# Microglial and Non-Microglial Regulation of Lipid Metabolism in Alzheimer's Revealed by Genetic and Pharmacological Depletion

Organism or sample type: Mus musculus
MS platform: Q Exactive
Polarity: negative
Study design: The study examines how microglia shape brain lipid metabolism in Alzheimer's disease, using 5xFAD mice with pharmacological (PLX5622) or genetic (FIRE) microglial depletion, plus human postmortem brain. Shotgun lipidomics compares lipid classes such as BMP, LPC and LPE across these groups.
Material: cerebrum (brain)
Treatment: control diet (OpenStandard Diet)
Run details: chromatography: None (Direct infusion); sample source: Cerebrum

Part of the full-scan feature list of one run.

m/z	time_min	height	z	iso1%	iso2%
711.901	3.02	1.3e4	-	-	-
875.429	3.02	1.2e4	-	-	-
593.255	3.02	1.0e4	-	-	-
933.920	3.02	1.5e4	-	-	-
584.432	3.02	1.4e4	-	-	-
862.976	3.02	1.4e4	-	-	-
771.528	3.02	1.3e4	-	-	-
669.344	3.02	1.3e4	-	-	-
842.428	3.02	1.3e4	-	-	-
619.915	3.02	1.1e4	-	-	-
905.618	3.02	1.1e4	-	-	-
695.475	3.02	1.1e4	-	-	-
659.445	3.02	1.1e4	-	-	-
745.482	3.02	1.1e4	-	-	-
832.547	3.02	1.1e4	-	-	-
575.244	3.02	1.0e4	-	-	-
804.514	3.02	1.0e4	-	-	-
628.369	3.02	9.6e3	-	-	-
893.930	3.02	9.5e3	-	-	-
861.942	3.02	9.5e3	-	-	-
713.370	3.02	9.4e3	-	-	-
825.451	3.02	9.1e3	-	-	-
742.421	3.02	8.9e3	-	-	-
977.930	3.02	8.7e3	-	-	-
969.943	3.03	1.1e4	-	-	-
786.929	3.03	1.0e4	-	-	-
673.551	3.03	1.0e4	-	-	-
602.316	3.04	1.0e4	-	-	-
652.949	3.04	8.8e3	-	-	-
878.892	3.05	9.8e3	-	-	-
804.952	3.06	1.5e4	-	-	-
674.946	3.06	1.4e4	-	-	-
748.474	3.06	1.2e4	-	-	-
940.946	3.06	1.1e4	-	-	-
600.973	3.06	1.1e4	-	-	-
635.338	3.06	1.1e4	-	-	-
925.424	3.06	1.1e4	-	-	-
900.923	3.06	1.0e4	-	-	-
737.491	3.06	1.0e4	-	-	-
936.838	3.06	9.6e3	-	-	-
762.345	3.06	9.1e3	-	-	-
557.331	3.07	1.3e4	-	-	-
557.242	3.07	8.6e3	-	-	-
642.447	3.07	8.4e3	-	-	-
643.947	3.07	7.7e3	-	-	-
556.964	3.07	7.5e3	-	-	-
865.499	3.07	6.8e3	-	-	-
849.545	3.08	1.1e4	-	-	-
849.639	3.08	1.0e4	-	-	-
847.641	3.08	9.1e3	-	-	-
705.453	3.08	9.0e3	-	-	-
683.468	3.08	8.1e3	-	-	-
623.283	3.09	1.9e4	-	-	-
753.365	3.09	1.6e4	-	-	-
603.249	3.09	1.5e4	-	-	-
742.441	3.09	1.3e4	-	-	-
583.288	3.09	1.3e4	-	-	-
817.577	3.09	8.1e3	-	-	-
961.936	3.09	1.1e4	-	-	-
618.446	3.09	7.7e3	-	-	-
911.889	3.10	1.0e4	-	-	-
736.948	3.11	2.1e4	-	-	-
792.952	3.11	2.0e4	-	-	-
706.937	3.11	2.0e4	-	-	-
600.973	3.11	1.8e4	-	-	-
752.942	3.11	1.7e4	-	-	-
906.923	3.11	1.7e4	-	-	-
704.958	3.11	1.6e4	-	-	-
572.959	3.11	1.6e4	-	-	-
988.926	3.11	1.5e4	-	-	-
568.448	3.11	1.5e4	-	-	-
677.447	3.11	1.4e4	-	-	-
920.940	3.11	1.4e4	-	-	-
652.949	3.11	1.4e4	-	-	-
867.928	3.11	1.3e4	-	-	-
756.419	3.11	1.3e4	-	-	-
840.952	3.11	1.2e4	-	-	-
650.970	3.11	1.1e4	-	-	-
890.949	3.11	1.0e4	-	-	-
741.376	3.12	9.1e3	-	-	-
766.412	3.13	7.9e3	-	-	-
820.559	3.14	1.2e4	-	-	-
828.895	3.14	9.8e3	-	-	-
585.237	3.14	9.4e3	-	-	-
790.387	3.15	1.1e4	-	-	-
879.603	3.15	9.1e3	-	-	-
818.485	3.15	7.3e3	-	-	-
806.931	3.16	1.4e4	-	-	-
752.959	3.16	1.1e4	-	-	-
893.930	3.16	1.0e4	-	-	-
983.916	3.16	9.8e3	-	-	-
693.943	3.16	9.0e3	-	-	-
806.543	3.16	8.7e3	-	-	-
734.938	3.16	8.5e3	-	-	-
643.947	3.16	7.6e3	-	-	-
827.516	3.17	1.4e4	-	-	-
753.365	3.17	1.4e4	-	-	-
836.616	3.17	1.3e4	-	-	-
581.380	3.17	1.2e4	-	-	-
846.655	3.17	8.8e3	-	-	-
607.323	3.17	8.7e3	-	-	-
733.933	3.17	7.8e3	-	-	-
563.333	3.18	8.9e3	-	-	-
850.926	3.19	1.5e4	-	-	-
557.242	3.19	1.0e4	-	-	-
654.961	3.19	8.4e3	-	-	-
621.354	3.19	7.8e3	-	-	-
742.422	3.19	7.5e3	-	-	-
761.490	3.19	7.0e3	-	-	-
579.415	3.20	1.0e4	-	-	-
780.515	3.20	9.0e3	-	-	-
824.572	3.20	7.9e3	-	-	-
609.452	3.21	1.4e4	-	-	-
840.933	3.21	1.1e4	-	-	-
625.952	3.21	9.9e3	-	-	-
861.891	3.22	1.1e4	-	-	-
749.477	3.22	7.1e3	-	-	-
894.887	3.22	8.6e3	-	-	-
604.965	3.22	8.3e3	-	-	-
710.342	3.22	8.0e3	-	-	-
862.976	3.22	7.4e3	-	-	-
605.380	3.23	9.5e3	-	-	-
714.369	3.23	8.5e3	-	-	-
818.485	3.23	7.7e3	-	-	-
625.406	3.24	1.2e4	-	-	-
593.307	3.24	9.7e3	-	-	-
863.608	3.24	7.9e3	-	-	-
975.418	3.24	7.7e3	-	-	-
563.369	3.26	1.1e4	-	-	-
845.563	3.26	9.4e3	-	-	-
767.562	3.26	9.1e3	-	-	-
796.985	3.27	1.3e4	-	-	-
780.948	3.27	1.1e4	-	-	-
596.415	3.27	9.1e3	-	-	-
886.938	3.27	8.8e3	-	-	-
555.227	3.27	6.2e3	-	-	-
988.926	3.28	1.0e4	-	-	-
752.959	3.28	8.8e3	-	-	-
673.391	3.28	8.6e3	-	-	-
609.452	3.28	8.4e3	-	-	-
568.448	3.28	7.3e3	-	-	-
745.482	3.28	7.0e3	-	-	-
869.950	3.28	6.4e3	-	-	-
602.017	3.29	8.9e3	-	-	-
906.924	3.29	8.6e3	-	-	-
825.433	3.29	7.6e3	-	-	-
943.926	3.29	7.2e3	-	-	-
666.316	3.29	1.3e4	-	-	-
667.309	3.29	1.2e4	-	-	-
865.499	3.29	9.2e3	-	-	-
911.888	3.29	8.4e3	-	-	-
724.264	3.29	7.8e3	-	-	-
828.510	3.29	6.0e3	-	-	-
551.953	3.30	8.6e3	-	-	-
600.973	3.30	8.0e3	-	-	-
736.401	3.30	7.4e3	-	-	-
847.641	3.31	1.0e4	-	-	-
583.222	3.31	8.6e3	-	-	-
797.563	3.31	7.8e3	-	-	-
797.391	3.31	7.7e3	-	-	-
861.891	3.32	6.9e3	-	-	-
708.945	3.34	1.2e4	-	-	-
604.965	3.34	9.4e3	-	-	-
832.546	3.34	7.7e3	-	-	-
591.313	3.36	8.5e3	-	-	-
803.516	3.36	1.1e4	-	-	-
714.370	3.36	1.1e4	-	-	-
862.976	3.36	8.6e3	-	-	-
640.290	3.36	7.5e3	-	-	-
712.368	3.36	7.3e3	-	-	-
850.520	3.36	5.9e3	-	-	-
749.491	3.37	9.1e3	-	-	-
886.604	3.37	8.9e3	-	-	-
908.940	3.38	6.9e3	-	-	-
625.952	3.40	8.9e3	-	-	-
940.925	3.40	8.5e3	-	-	-
742.421	3.41	1.2e4	-	-	-
602.316	3.41	1.0e4	-	-	-
832.545	3.41	9.3e3	-	-	-
778.899	3.41	8.3e3	-	-	-
572.958	3.41	8.2e3	-	-	-
726.426	3.43	1.9e4	-	-	-
796.559	3.43	1.8e4	-	-	-
868.560	3.43	1.8e4	-	-	-
817.532	3.43	1.5e4	-	-	-
806.544	3.43	1.4e4	-	-	-
601.406	3.43	1.3e4	-	-	-
603.473	3.43	1.3e4	-	-	-
617.401	3.43	1.2e4	-	-	-
846.656	3.43	1.2e4	-	-	-
864.647	3.43	1.1e4	-	-	-
804.513	3.43	1.1e4	-	-	-
580.279	3.43	1.1e4	-	-	-
737.490	3.43	1.1e4	-	-	-
797.391	3.43	1.1e4	-	-	-
601.513	3.43	1.1e4	-	-	-
607.322	3.43	1.1e4	-	-	-
659.447	3.43	1.0e4	-	-	-
695.474	3.43	1.0e4	-	-	-
813.540	3.43	1.0e4	-	-	-
673.551	3.43	9.6e3	-	-	-
843.530	3.43	9.3e3	-	-	-
713.458	3.43	9.0e3	-	-	-
837.620	3.43	8.4e3	-	-	-
695.359	3.43	7.8e3	-	-	-
820.560	3.43	1.4e4	-	-	-
689.459	3.43	1.3e4	-	-	-
804.952	3.43	1.3e4	-	-	-
743.539	3.43	1.3e4	-	-	-
820.947	3.43	1.1e4	-	-	-
563.369	3.43	1.1e4	-	-	-
557.331	3.43	1.1e4	-	-	-
833.926	3.43	1.1e4	-	-	-
621.353	3.43	1.1e4	-	-	-
609.451	3.43	1.1e4	-	-	-
983.916	3.43	1.1e4	-	-	-
745.483	3.43	1.0e4	-	-	-
977.930	3.43	9.3e3	-	-	-
925.425	3.43	9.2e3	-	-	-
792.951	3.43	9.1e3	-	-	-
733.484	3.43	8.6e3	-	-	-
761.898	3.43	7.9e3	-	-	-
893.930	3.43	7.7e3	-	-	-
557.380	3.43	7.6e3	-	-	-
748.984	3.44	8.2e3	-	-	-
937.938	3.46	1.0e4	-	-	-
601.950	3.46	9.9e3	-	-	-
920.940	3.46	9.8e3	-	-	-
630.957	3.46	9.3e3	-	-	-
818.485	3.46	9.2e3	-	-	-
752.846	3.46	8.3e3	-	-	-
563.333	3.46	7.4e3	-	-	-
884.942	3.47	1.3e4	-	-	-
905.618	3.47	1.2e4	-	-	-
824.518	3.47	1.0e4	-	-	-
705.432	3.47	1.0e4	-	-	-
861.942	3.47	9.7e3	-	-	-
986.932	3.47	8.6e3	-	-	-
692.444	3.47	6.8e3	-	-	-
652.948	3.47	6.4e3	-	-	-
874.954	3.48	9.1e3	-	-	-
667.309	3.48	8.8e3	-	-	-
736.485	3.48	8.6e3	-	-	-
598.494	3.48	8.0e3	-	-	-
821.538	3.48	7.6e3	-	-	-
993.421	3.49	1.0e4	-	-	-
575.281	3.49	9.8e3	-	-	-
940.924	3.49	8.0e3	-	-	-
575.245	3.49	7.0e3	-	-	-
817.577	3.50	9.2e3	-	-	-
879.497	3.50	8.5e3	-	-	-
850.520	3.50	7.7e3	-	-	-
789.523	3.50	7.1e3	-	-	-
629.416	3.51	1.9e4	-	-	-
902.950	3.51	1.3e4	-	-	-
615.418	3.51	1.1e4	-	-	-
750.933	3.51	1.1e4	-	-	-
619.915	3.51	1.1e4	-	-	-
551.953	3.51	7.9e3	-	-	-
600.973	3.51	7.8e3	-	-	-
703.472	3.51	7.1e3	-	-	-
904.927	3.51	7.1e3	-	-	-
661.427	3.52	1.1e4	-	-	-
890.949	3.52	9.4e3	-	-	-
769.390	3.52	7.4e3	-	-	-
693.943	3.52	6.9e3	-	-	-
761.993	3.52	6.7e3	-	-	-
907.923	3.53	1.1e4	-	-	-
810.436	3.53	8.1e3	-	-	-
728.902	3.54	8.0e3	-	-	-
593.307	3.54	7.4e3	-	-	-
761.491	3.55	8.1e3	-	-	-
749.477	3.55	7.5e3	-	-	-
673.391	3.56	9.6e3	-	-	-
850.926	3.56	8.9e3	-	-	-
635.338	3.56	1.1e4	-	-	-
772.430	3.56	1.0e4	-	-	-
592.404	3.56	8.2e3	-	-	-
577.439	3.56	6.0e3	-	-	-
580.279	3.58	1.1e4	-	-	-
738.504	3.59	1.4e4	-	-	-
577.453	3.59	1.3e4	-	-	-
682.474	3.59	1.2e4	-	-	-
794.566	3.59	1.2e4	-	-	-
863.608	3.59	7.2e3	-	-	-
745.555	3.60	1.0e4	-	-	-
956.941	3.60	7.7e3	-	-	-
840.932	3.61	1.1e4	-	-	-
813.539	3.61	9.2e3	-	-	-
826.534	3.61	8.7e3	-	-	-
940.925	3.61	8.3e3	-	-	-
706.937	3.61	8.2e3	-	-	-
780.515	3.61	8.0e3	-	-	-
678.905	3.61	7.6e3	-	-	-
776.557	3.62	1.7e4	-	-	-
845.563	3.62	1.4e4	-	-	-
857.928	3.62	1.1e4	-	-	-
886.939	3.62	1.0e4	-	-	-
551.953	3.62	1.0e4	-	-	-
825.451	3.62	9.3e3	-	-	-
832.546	3.62	9.2e3	-	-	-
745.482	3.62	8.5e3	-	-	-
622.955	3.62	8.5e3	-	-	-
667.309	3.62	8.1e3	-	-	-
879.497	3.62	8.0e3	-	-	-
749.993	3.62	7.1e3	-	-	-
636.954	3.62	6.8e3	-	-	-
782.508	3.63	1.0e4	-	-	-
800.929	3.63	1.0e4	-	-	-
701.528	3.63	7.7e3	-	-	-
717.524	3.63	6.7e3	-	-	-
942.942	3.63	9.3e3	-	-	-
727.430	3.63	8.1e3	-	-	-
804.386	3.64	7.3e3	-	-	-
865.499	3.65	9.6e3	-	-	-
719.466	3.65	7.5e3	-	-	-
874.955	3.66	9.3e3	-	-	-
786.929	3.66	8.8e3	-	-	-
933.920	3.66	7.8e3	-	-	-
840.952	3.66	7.1e3	-	-	-
810.435	3.67	8.8e3	-	-	-
595.913	3.67	8.3e3	-	-	-
761.490	3.67	8.0e3	-	-	-
718.463	3.68	1.9e4	-	-	-
566.951	3.68	1.0e4	-	-	-
983.916	3.68	9.7e3	-	-	-
646.995	3.68	8.4e3	-	-	-
673.391	3.68	7.7e3	-	-	-
827.940	3.68	5.3e3	-	-	-
766.513	3.70	9.5e3	-	-	-
705.432	3.70	8.5e3	-	-	-
818.485	3.70	7.3e3	-	-	-
580.279	3.71	1.1e4	-	-	-
846.657	3.71	1.0e4	-	-	-
596.998	3.72	1.0e4	-	-	-
704.958	3.72	9.8e3	-	-	-
649.277	3.72	5.7e3	-	-	-
741.428	3.73	2.0e4	-	-	-
884.943	3.73	1.7e4	-	-	-
791.936	3.73	1.3e4	-	-	-
820.947	3.73	9.9e3	-	-	-
824.957	3.73	8.4e3	-	-	-
920.940	3.73	7.7e3	-	-	-
670.347	3.74	1.4e4	-	-	-
868.560	3.74	1.4e4	-	-	-
961.935	3.74	1.1e4	-	-	-
689.458	3.74	1.0e4	-	-	-
813.540	3.74	9.6e3	-	-	-
737.993	3.74	9.5e3	-	-	-
886.604	3.74	8.9e3	-	-	-
733.484	3.74	8.6e3	-	-	-
845.562	3.74	8.5e3	-	-	-
629.489	3.74	8.4e3	-	-	-
974.930	3.74	8.3e3	-	-	-
556.315	3.74	7.8e3	-	-	-
712.368	3.74	6.7e3	-	-	-
628.369	3.74	6.3e3	-	-	-
973.834	3.74	5.9e3	-	-	-
678.905	3.75	1.0e4	-	-	-
863.608	3.75	9.7e3	-	-	-
751.000	3.75	8.5e3	-	-	-
748.984	3.75	8.0e3	-	-	-
837.620	3.75	7.4e3	-	-	-
594.238	3.75	6.9e3	-	-	-
745.483	3.76	7.3e3	-	-	-
824.571	3.77	1.3e4	-	-	-
593.307	3.77	7.5e3	-	-	-
558.331	3.77	6.5e3	-	-	-
683.323	3.78	1.0e4	-	-	-
907.924	3.78	8.6e3	-	-	-
804.385	3.78	8.5e3	-	-	-
820.510	3.78	6.5e3	-	-	-
636.954	3.79	8.7e3	-	-	-
593.950	3.79	8.3e3	-	-	-
824.958	3.79	7.6e3	2	114	-
596.999	3.80	1.3e4	-	-	-
862.977	3.80	1.1e4	-	-	-
906.924	3.80	9.2e3	-	-	-
974.914	3.80	9.1e3	-	-	-
742.954	3.80	8.6e3	-	-	-
804.404	3.80	7.3e3	-	-	-
650.969	3.80	7.2e3	-	-	-
728.902	3.80	6.6e3	-	-	-
607.323	3.80	6.6e3	-	-	-
568.447	3.80	6.3e3	-	-	-
990.943	3.80	6.1e3	-	-	-
653.305	3.81	1.1e4	-	-	-
563.333	3.81	6.7e3	-	-	-
605.380	3.81	6.1e3	-	-	-
726.425	3.82	2.1e4	-	-	-
771.528	3.82	1.3e4	-	-	-
789.524	3.82	8.9e3	-	-	-
772.431	3.82	8.2e3	-	-	-
804.513	3.82	7.8e3	-	-	-
893.930	3.82	7.5e3	-	-	-
845.562	3.83	1.1e4	-	-	-
924.932	3.83	1.0e4	-	-	-
622.289	3.83	8.4e3	-	-	-
712.438	3.83	8.2e3	-	-	-
624.298	3.83	6.2e3	-	-	-
